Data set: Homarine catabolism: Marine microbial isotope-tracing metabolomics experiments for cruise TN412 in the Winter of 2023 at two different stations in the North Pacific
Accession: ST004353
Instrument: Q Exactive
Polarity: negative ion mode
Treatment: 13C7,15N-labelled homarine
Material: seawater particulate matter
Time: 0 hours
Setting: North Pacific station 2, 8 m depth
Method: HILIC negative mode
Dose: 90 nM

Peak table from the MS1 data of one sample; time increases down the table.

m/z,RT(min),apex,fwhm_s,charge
133.059,7.62,7.8e4,14,-
115.029,7.62,7.6e4,15,-
158.046,7.62,7.6e4,13,-
137.046,7.62,6.3e4,5,-
143.035,7.62,5.1e4,13,-
146.054,7.62,4.3e4,59,-
200.094,7.64,1.1e5,13,-
718.761,7.64,4.4e4,23,-
199.170,7.65,4.0e4,23,-
155.082,7.67,8.0e4,14,-
417.976,7.67,3.9e4,8,-
293.176,7.67,3.8e4,23,-
61.004,7.70,6.6e4,28,-
115.039,7.70,5.0e4,7,-
114.935,7.71,4.6e4,18,-
409.867,7.71,3.8e4,10,-
96.056,7.74,2.3e5,17,-
144.056,7.74,2.2e5,17,-
67.029,7.74,1.6e5,18,-
107.037,7.74,1.1e5,21,-
138.030,7.74,9.8e4,25,-
164.046,7.74,9.4e4,28,-
174.067,7.74,9.3e4,11,-
185.083,7.74,9.1e4,19,-
76.003,7.74,6.4e4,27,-
109.051,7.74,6.4e4,7,-
169.051,7.74,6.3e4,8,-
112.039,7.74,5.7e4,10,-
137.071,7.74,4.6e4,17,-
180.052,7.77,7.6e4,16,-
303.903,7.77,5.9e4,14,-
171.138,7.79,4.0e4,28,-
159.067,7.81,3.7e5,6,-
149.046,7.81,1.9e5,7,-
121.040,7.81,1.7e5,10,-
187.062,7.81,1.4e5,6,-
174.078,7.81,1.3e5,6,-
160.051,7.81,1.2e5,16,-
98.035,7.81,1.1e5,18,-
92.032,7.81,1.0e5,9,-
158.071,7.81,9.0e4,10,-
123.019,7.81,7.6e4,6,-
142.040,7.81,7.6e4,11,-
94.003,7.81,5.9e4,37,-
176.082,7.81,5.4e4,17,-
193.073,7.81,5.4e4,18,-
191.057,7.81,5.4e4,11,-
100.003,7.81,4.5e4,17,-
65.997,7.82,3.2e5,6,-
147.067,7.82,3.1e5,6,-
186.078,7.82,2.7e5,6,-
111.055,7.82,2.6e5,6,-
108.019,7.82,1.9e5,6,-
108.056,7.82,1.9e5,6,-
125.035,7.82,1.3e5,5,-
69.008,7.82,1.2e5,6,-
114.019,7.82,1.2e5,5,-
164.082,7.82,9.3e4,24,-
139.050,7.82,7.2e4,9,-
61.027,7.82,7.0e4,43,-
61.004,7.82,6.2e4,31,-
140.977,7.82,5.3e4,11,-
179.057,7.82,5.2e4,18,-
87.008,7.82,5.0e4,46,-
121.059,7.82,4.4e4,29,-
210.078,7.84,8.2e4,19,-
203.093,7.84,7.3e4,6,-
117.020,7.84,6.4e4,20,-
150.030,7.84,5.7e4,7,-
72.008,7.84,4.7e4,47,-
115.050,7.84,4.6e4,14,-
243.100,7.84,4.4e4,26,-
112.998,7.84,4.0e4,11,-
198.078,7.85,1.6e5,7,-
168.049,7.85,9.7e4,170,-
119.048,7.85,6.0e4,6,-
204.089,7.85,5.6e4,6,-
147.030,7.85,4.2e4,12,-
96.987,7.85,4.1e4,29,-
336.889,7.85,3.9e4,11,-
214.082,7.87,1.4e5,14,-
101.980,7.87,4.2e4,28,-
194.905,7.88,4.0e4,20,-
219.175,7.94,4.2e4,9,-
146.024,7.94,4.1e4,40,-
61.017,7.96,2.2e5,19,-
76.969,8.00,3.6e5,69,-
117.045,8.00,4.4e4,14,-
178.071,8.02,2.8e5,14,-
116.071,8.02,2.7e5,14,-
114.935,8.02,4.5e4,17,-
91.021,8.03,1.5e5,28,-
90.970,8.03,9.7e4,36,-
130.086,8.03,8.7e4,12,-
157.011,8.03,4.4e4,14,-
179.057,8.08,4.3e4,10,-
143.035,8.08,3.9e4,11,-
116.024,8.09,1.5e5,7,-
159.029,8.09,5.4e4,10,-
61.001,8.11,3.3e5,26,-
230.105,8.11,3.8e4,15,-
211.911,8.14,6.4e4,17,-
188.057,8.14,5.7e4,8,-
169.051,8.14,4.8e4,8,-
112.039,8.14,4.2e4,9,-
107.037,8.17,6.3e4,10,-
190.009,8.17,4.3e4,14,-
150.016,8.20,7.5e4,17,-
337.906,8.20,5.3e4,14,-
103.998,8.20,4.1e4,28,-
61.036,8.22,6.2e4,41,-
266.090,8.22,4.9e4,9,-
212.236,8.22,4.1e4,13,-
146.972,8.23,5.9e4,10,-
194.906,8.23,5.2e4,6,-
148.043,8.23,4.6e4,15,-
106.980,8.25,7.3e4,11,-
96.987,8.25,4.4e4,16,-
215.009,8.26,4.7e4,65,-
79.956,8.28,9.9e4,13,-
162.041,8.29,1.8e5,17,-
159.077,8.29,4.2e4,21,-
367.882,8.31,6.5e4,38,-
94.040,8.31,3.9e4,5,-
239.140,8.32,4.1e4,13,-
214.082,8.34,1.3e5,9,-
79.956,8.35,9.4e4,15,-
252.938,8.35,4.1e4,20,-
139.016,8.37,2.1e5,13,-
78.918,8.37,4.0e4,29,-
115.014,8.37,3.8e4,6,-
109.005,8.38,5.2e4,11,-
356.885,8.38,5.0e4,57,-
121.059,8.38,4.8e4,6,-
242.104,8.38,4.4e4,7,-
117.045,8.40,6.0e4,10,-
230.105,8.40,4.2e4,6,-
116.034,8.40,4.0e4,11,-
151.070,8.40,3.9e4,14,-
76.987,8.41,2.4e5,4,-
126.986,8.41,1.5e5,24,-
104.024,8.41,8.8e4,7,-
193.073,8.41,4.8e4,5,-
212.018,8.41,4.5e4,20,-
126.995,8.41,3.9e4,7,-
144.957,8.43,3.8e4,14,-
61.002,8.45,1.1e5,8,-
612.798,8.45,5.6e4,23,-
203.082,8.45,4.9e4,13,-
115.050,8.45,4.4e4,5,-
91.021,8.46,2.0e5,131,-
267.074,8.46,1.3e5,15,-
170.996,8.46,9.0e4,103,-
214.081,8.51,1.5e5,39,-
146.965,8.51,1.0e5,32,-
96.969,8.51,4.1e4,6,-
112.985,8.51,3.9e4,9,-
80.916,8.52,4.5e4,39,-
117.928,8.54,5.3e4,7,-
90.009,8.57,3.1e5,6,-
193.073,8.57,4.4e4,5,-
87.044,8.58,2.6e5,121,-
89.013,8.58,1.4e5,7,-
176.057,8.58,5.1e4,9,-
147.056,8.58,4.6e4,39,-
119.048,8.58,4.1e4,9,-
136.039,8.60,5.0e4,13,-
172.070,8.60,3.9e4,14,-
131.043,8.63,5.4e4,41,-
212.236,8.63,3.9e4,9,-
61.017,8.64,2.8e5,13,-
239.140,8.64,4.2e4,6,-
95.975,8.66,4.4e4,53,-
171.138,8.66,4.0e4,12,-
167.057,8.68,1.3e5,192,-
194.906,8.68,6.0e4,51,-
137.940,8.68,4.6e4,40,-
189.078,8.69,2.2e5,29,-
172.062,8.69,1.8e5,11,-
114.019,8.69,1.3e5,8,-
165.077,8.69,1.1e5,75,-
107.037,8.69,8.5e4,5,-
135.030,8.69,8.4e4,28,-
169.051,8.69,6.6e4,29,-
158.035,8.69,6.0e4,36,-
199.062,8.69,5.2e4,40,-
211.074,8.69,5.0e4,22,-
201.089,8.69,4.7e4,34,-
164.057,8.69,4.2e4,13,-
139.062,8.69,4.0e4,17,-
147.067,8.71,3.5e5,39,-
95.024,8.71,3.1e5,32,-
162.066,8.71,2.9e5,28,-
108.019,8.71,2.2e5,13,-
146.071,8.71,2.1e5,44,-
149.046,8.71,2.1e5,39,-
108.056,8.71,2.0e5,28,-
97.040,8.71,1.9e5,14,-
121.040,8.71,1.9e5,37,-
216.089,8.71,1.1e5,5,-
162.078,8.71,1.1e5,24,-
100.039,8.71,1.1e5,6,-
164.082,8.71,9.2e4,38,-
158.072,8.71,9.0e4,11,-
228.089,8.71,8.4e4,8,-
203.093,8.71,7.6e4,23,-
123.019,8.71,7.2e4,9,-
230.105,8.71,6.9e4,17,-
155.036,8.71,6.3e4,28,-
96.044,8.71,5.1e4,30,-
109.051,8.71,4.8e4,26,-
224.094,8.71,4.3e4,10,-
61.027,8.72,6.2e4,38,-
377.983,8.72,5.6e4,35,-
176.046,8.72,4.7e4,11,-
151.070,8.72,3.9e4,12,-
72.008,8.74,5.2e4,59,-
95.979,8.75,1.9e5,247,-
418.866,8.75,5.4e4,50,-
214.081,8.77,1.8e5,36,-
92.032,8.77,9.6e4,49,-
149.082,8.77,4.9e4,26,-
131.060,8.77,4.7e4,10,-
149.035,8.77,4.4e4,13,-
100.003,8.80,5.1e4,28,-
242.078,8.81,5.9e4,6,-
117.928,8.81,3.8e4,12,-
77.968,8.83,4.1e4,20,-
116.927,8.84,2.3e5,74,-
180.052,8.84,1.2e5,13,-
226.054,8.86,1.1e5,23,-
137.940,8.86,4.5e4,7,-
143.035,8.86,4.4e4,40,-
389.871,8.86,4.3e4,20,-
109.005,8.86,4.2e4,6,-
218.105,8.86,4.0e4,17,-
303.903,8.88,8.3e4,15,-
239.105,8.88,5.7e4,48,-
78.966,8.89,5.4e4,35,-
148.112,8.89,4.3e4,56,-
336.889,8.91,6.1e4,39,-
73.016,8.91,4.5e4,23,-
61.004,8.92,6.3e4,18,-
86.024,8.94,2.8e5,55,-
96.976,8.94,1.2e5,71,-
183.067,8.94,9.9e4,35,-
115.014,8.94,5.2e4,25,-
87.008,8.94,4.8e4,52,-
137.071,8.94,4.8e4,29,-
111.055,8.95,3.3e5,39,-
96.056,8.95,2.2e5,52,-
67.029,8.95,1.9e5,48,-
110.043,8.95,1.1e5,29,-
61.027,8.95,7.1e4,23,-
160.097,8.95,5.4e4,10,-
283.907,8.95,4.4e4,18,-
172.957,8.97,1.4e5,48,-
154.947,8.97,7.4e4,20,-
123.067,8.97,7.2e4,14,-
119.048,8.97,4.4e4,28,-
108.044,8.97,4.1e4,22,-
139.050,8.98,6.8e4,40,-
215.009,8.98,4.9e4,17,-
185.083,9.00,1.2e5,39,-
210.078,9.00,1.0e5,17,-
150.030,9.00,1.0e5,28,-
151.050,9.00,7.8e4,11,-
117.045,9.00,7.7e4,38,-
196.062,9.00,7.3e4,34,-
101.023,9.00,5.7e4,20,-
242.104,9.00,5.1e4,48,-
185.046,9.00,5.0e4,9,-
141.066,9.00,4.6e4,9,-
197.083,9.00,4.2e4,19,-
224.094,9.00,3.9e4,6,-
186.078,9.01,3.1e5,39,-
61.002,9.01,1.9e5,9,-
202.073,9.01,1.4e5,32,-
173.046,9.01,1.2e5,36,-
174.067,9.01,1.1e5,14,-
93.045,9.01,6.1e4,36,-
115.039,9.01,4.5e4,61,-
137.054,9.01,4.0e4,13,-
79.956,9.01,3.9e4,15,-
108.032,9.01,3.8e4,34,-
124.051,9.03,3.1e5,39,-
138.066,9.03,2.8e5,24,-
177.078,9.03,2.1e5,38,-
173.083,9.03,2.0e5,29,-
134.071,9.03,1.8e5,37,-
102.055,9.03,1.7e5,103,-
160.051,9.03,1.6e5,40,-
146.035,9.03,1.2e5,16,-
174.078,9.03,1.1e5,15,-
113.035,9.03,1.0e5,31,-
98.035,9.03,1.0e5,25,-
96.008,9.03,8.7e4,42,-
122.071,9.03,8.2e4,33,-
76.003,9.03,7.9e4,16,-
138.030,9.03,7.7e4,58,-
188.094,9.03,7.2e4,9,-
243.100,9.03,6.1e4,41,-
255.100,9.03,5.8e4,17,-
116.034,9.03,5.8e4,34,-
241.084,9.03,5.7e4,10,-
125.071,9.03,4.8e4,42,-
158.054,9.03,4.1e4,15,-
190.073,9.04,1.3e5,39,-
84.019,9.04,1.1e5,8,-
200.057,9.04,7.4e4,14,-
184.007,9.04,4.9e4,39,-
139.062,9.04,4.8e4,5,-
172.051,9.04,4.2e4,16,-
219.088,9.04,4.1e4,9,-
175.062,9.07,3.5e5,53,-
198.078,9.07,2.2e5,39,-
137.035,9.07,1.6e5,18,-
119.060,9.07,1.5e5,16,-
107.037,9.07,1.0e5,18,-
213.089,9.07,1.0e5,6,-
84.044,9.07,9.7e4,14,-
225.089,9.07,9.3e4,13,-
191.057,9.07,8.5e4,19,-
95.060,9.07,8.3e4,16,-
204.089,9.07,7.8e4,15,-
84.027,9.07,7.4e4,8,-
176.082,9.07,7.4e4,27,-
172.023,9.07,6.6e4,12,-
237.089,9.07,5.8e4,42,-
226.073,9.07,5.8e4,11,-
110.024,9.07,5.1e4,23,-
211.073,9.07,4.8e4,23,-
149.054,9.07,4.7e4,38,-
227.105,9.07,4.3e4,19,-
180.077,9.07,4.2e4,40,-
182.047,9.07,4.1e4,20,-
229.084,9.07,4.0e4,11,-
201.089,9.07,3.9e4,5,-
159.067,9.09,3.7e5,52,-
107.024,9.09,3.3e5,31,-
144.056,9.09,2.2e5,39,-
116.024,9.09,1.8e5,58,-
99.019,9.09,1.7e5,46,-
135.055,9.09,1.4e5,14,-
161.082,9.09,1.3e5,39,-
158.046,9.09,8.7e4,51,-
142.040,9.09,8.3e4,30,-
212.017,9.09,5.3e4,38,-
199.170,9.09,4.1e4,8,-
170.047,9.09,4.0e4,5,-
119.043,9.12,3.8e4,10,-
250.920,9.13,4.9e4,6,-
116.071,9.15,6.3e4,17,-
146.024,9.16,4.7e4,27,-
76.987,9.20,2.0e5,6,-
69.008,9.20,1.9e5,9,-
74.024,9.20,1.7e5,77,-
94.040,9.20,9.1e4,6,-
107.037,9.20,7.8e4,10,-
154.061,9.20,5.5e4,28,-
146.046,9.20,4.3e4,6,-
156.056,9.23,1.1e5,10,-
253.093,9.23,9.8e4,14,-
85.028,9.23,9.1e4,27,-
184.062,9.24,1.1e5,31,-
163.896,9.24,1.0e5,7,-
94.029,9.24,1.0e5,18,-
201.078,9.24,9.8e4,25,-
79.029,9.24,9.3e4,17,-
137.046,9.24,9.1e4,5,-
117.020,9.24,8.9e4,8,-
115.029,9.24,8.5e4,14,-
176.082,9.24,6.5e4,11,-
199.073,9.24,5.5e4,50,-
115.050,9.24,4.8e4,39,-
134.059,9.24,3.8e4,14,-
165.894,9.26,1.3e5,6,-
90.970,9.27,3.5e5,64,-
140.965,9.27,3.1e5,4,-
180.957,9.27,2.5e5,4,-
179.057,9.27,2.4e5,6,-
135.067,9.27,2.3e5,5,-
111.019,9.27,1.9e5,20,-
160.062,9.27,1.6e5,5,-
119.024,9.27,1.5e5,12,-
246.930,9.27,1.5e5,37,-
156.942,9.27,1.3e5,5,-
164.046,9.27,1.3e5,11,-
166.062,9.27,1.1e5,39,-
178.062,9.27,1.1e5,5,-
140.046,9.27,1.0e5,5,-
127.050,9.27,9.8e4,11,-
120.019,9.27,9.7e4,9,-
146.054,9.27,9.3e4,14,-
148.062,9.27,9.1e4,9,-
94.004,9.27,9.0e4,12,-
193.073,9.27,8.4e4,10,-
147.030,9.27,7.8e4,5,-
99.055,9.27,5.4e4,6,-
205.073,9.27,5.2e4,50,-
